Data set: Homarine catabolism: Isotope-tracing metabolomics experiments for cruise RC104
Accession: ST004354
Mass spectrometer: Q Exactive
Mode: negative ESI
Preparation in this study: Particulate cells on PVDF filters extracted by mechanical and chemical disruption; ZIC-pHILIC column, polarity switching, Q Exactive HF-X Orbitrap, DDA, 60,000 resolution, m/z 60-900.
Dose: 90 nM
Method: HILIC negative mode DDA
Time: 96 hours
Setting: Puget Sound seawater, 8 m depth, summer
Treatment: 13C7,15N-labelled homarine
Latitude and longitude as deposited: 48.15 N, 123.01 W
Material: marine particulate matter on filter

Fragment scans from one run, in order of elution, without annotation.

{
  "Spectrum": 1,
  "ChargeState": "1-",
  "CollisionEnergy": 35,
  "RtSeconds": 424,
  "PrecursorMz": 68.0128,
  "mz": [50.002,50.758,52.609,54.973,55.860,56.904,58.949,59.928,61.464,64.413,65.997,66.246,68.013],
  "abundance": [34.1,1.3,1.1,1.2,1.2,1.2,1.2,1.1,1.2,1.3,2.5,1.2,100.0]
}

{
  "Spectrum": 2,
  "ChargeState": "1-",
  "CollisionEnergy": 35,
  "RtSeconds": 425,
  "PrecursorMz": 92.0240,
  "mz": [50.002,51.006,65.013,92.024],
  "abundance": [5.0,3.2,91.5,100.0]
}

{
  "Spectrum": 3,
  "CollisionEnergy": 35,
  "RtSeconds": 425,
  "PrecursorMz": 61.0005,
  "mz": [60.992],
  "abundance": [100.0]
}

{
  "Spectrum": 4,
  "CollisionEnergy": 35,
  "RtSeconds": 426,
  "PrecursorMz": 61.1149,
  "mz": [60.992],
  "abundance": [100.0]
}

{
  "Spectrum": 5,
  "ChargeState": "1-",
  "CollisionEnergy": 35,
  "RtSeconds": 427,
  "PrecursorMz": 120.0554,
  "mz": [51.023,61.987,65.013,69.911,79.029,83.044,85.905,98.899,99.928,105.032,112.147,120.056],
  "abundance": [2.7,2.8,2.6,2.4,4.5,2.8,2.7,2.3,3.0,2.6,2.7,100.0]
}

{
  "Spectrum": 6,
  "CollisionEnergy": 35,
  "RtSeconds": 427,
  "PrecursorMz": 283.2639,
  "mz": [149.107,159.092,177.066,189.103,193.098,195.077,207.113,221.129,265.120,283.264],
  "abundance": [2.8,1.4,0.5,13.4,0.6,1.1,1.1,0.7,0.9,100.0]
}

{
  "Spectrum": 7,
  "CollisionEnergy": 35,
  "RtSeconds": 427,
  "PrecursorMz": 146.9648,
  "mz": [61.987],
  "abundance": [100.0]
}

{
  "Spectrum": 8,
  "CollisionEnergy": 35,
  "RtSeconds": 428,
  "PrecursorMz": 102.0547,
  "mz": [50.924,59.074,61.987,62.959,73.028,102.055],
  "abundance": [3.5,3.8,21.1,3.4,71.2,100.0]
}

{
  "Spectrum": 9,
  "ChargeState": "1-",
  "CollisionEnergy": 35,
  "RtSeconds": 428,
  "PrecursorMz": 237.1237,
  "mz": [61.987,67.092,67.935,76.024,78.958,88.898,106.980,109.868,113.943,150.128,152.001,157.012,193.134,197.005,217.889,217.902,237.124],
  "abundance": [0.9,0.6,0.6,0.7,1.4,0.6,0.9,0.7,0.7,0.8,17.1,21.0,6.6,3.6,2.9,1.4,100.0]
}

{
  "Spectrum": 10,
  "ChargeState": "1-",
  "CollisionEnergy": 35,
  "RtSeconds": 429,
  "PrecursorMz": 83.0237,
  "mz": [66.958,83.024],
  "abundance": [18.9,100.0]
}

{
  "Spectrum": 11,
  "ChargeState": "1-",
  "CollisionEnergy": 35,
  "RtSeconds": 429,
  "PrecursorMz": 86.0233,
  "mz": [74.943,86.023],
  "abundance": [12.5,100.0]
}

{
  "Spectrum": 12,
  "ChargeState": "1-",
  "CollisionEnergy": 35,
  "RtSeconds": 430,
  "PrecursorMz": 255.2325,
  "mz": [157.012,175.010,255.233],
  "abundance": [0.8,0.7,100.0]
}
